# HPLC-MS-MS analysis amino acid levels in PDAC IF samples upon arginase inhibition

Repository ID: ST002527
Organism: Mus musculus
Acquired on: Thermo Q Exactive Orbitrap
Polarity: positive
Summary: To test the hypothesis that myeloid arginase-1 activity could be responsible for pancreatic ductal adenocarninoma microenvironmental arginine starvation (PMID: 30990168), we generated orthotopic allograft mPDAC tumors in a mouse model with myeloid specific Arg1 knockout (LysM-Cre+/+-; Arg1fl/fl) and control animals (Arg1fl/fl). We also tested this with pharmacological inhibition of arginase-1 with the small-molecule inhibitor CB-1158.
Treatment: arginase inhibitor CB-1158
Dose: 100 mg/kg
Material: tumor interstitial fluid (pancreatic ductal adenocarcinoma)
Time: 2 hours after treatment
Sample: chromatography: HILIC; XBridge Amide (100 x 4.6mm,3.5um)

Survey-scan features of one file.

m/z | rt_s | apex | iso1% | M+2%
183.162 | 6 | 1.7e5 | - | -
173.201 | 7 | 8.1e4 | - | -
169.170 | 7 | 7.1e4 | - | -
141.138 | 9 | 6.2e5 | 8 | -
185.165 | 9 | 1.5e5 | - | -
197.201 | 9 | 3.3e4 | - | -
167.154 | 10 | 3.7e5 | 10 | -
238.227 | 10 | 1.9e5 | 15 | -
159.149 | 10 | 1.3e5 | - | -
74.120 | 10 | 5.1e4 | - | -
74.104 | 10 | 4.1e4 | - | -
210.196 | 12 | 1.7e5 | - | -
157.133 | 16 | 8.0e4 | - | -
116.070 | 18 | 6.6e5 | - | -
274.106 | 18 | 4.2e4 | - | -
182.165 | 19 | 6.4e4 | - | -
300.121 | 26 | 3.8e4 | - | -
83.058 | 54 | 8.0e4 | - | -
123.055 | 59 | 5.1e5 | - | -
83.063 | 65 | 8.1e4 | - | -
81.047 | 79 | 3.4e4 | - | -
74.096 | 102 | 4.3e5 | - | -
146.019 | 128 | 1.8e5 | - | -
121.974 | 139 | 6.6e4 | - | -
181.022 | 139 | 3.6e4 | - | -
181.036 | 139 | 3.3e4 | - | -
116.070 | 177 | 6.8e5 | - | -
473.264 | 180 | 3.3e4 | - | -
83.063 | 182 | 8.2e4 | - | -
491.291 | 182 | 4.3e4 | - | -
234.185 | 183 | 2.3e5 | 15 | -
492.323 | 186 | 2.1e5 | 29 | 16
434.031 | 188 | 3.5e4 | - | -
433.780 | 188 | 3.3e4 | 58 | -
483.645 | 191 | 4.9e4 | 81 | -
385.273 | 192 | 4.1e4 | - | -
429.372 | 195 | 3.2e5 | - | -
462.146 | 195 | 2.6e5 | - | -
431.382 | 195 | 1.7e5 | 17 | -
444.298 | 195 | 1.4e5 | 21 | -
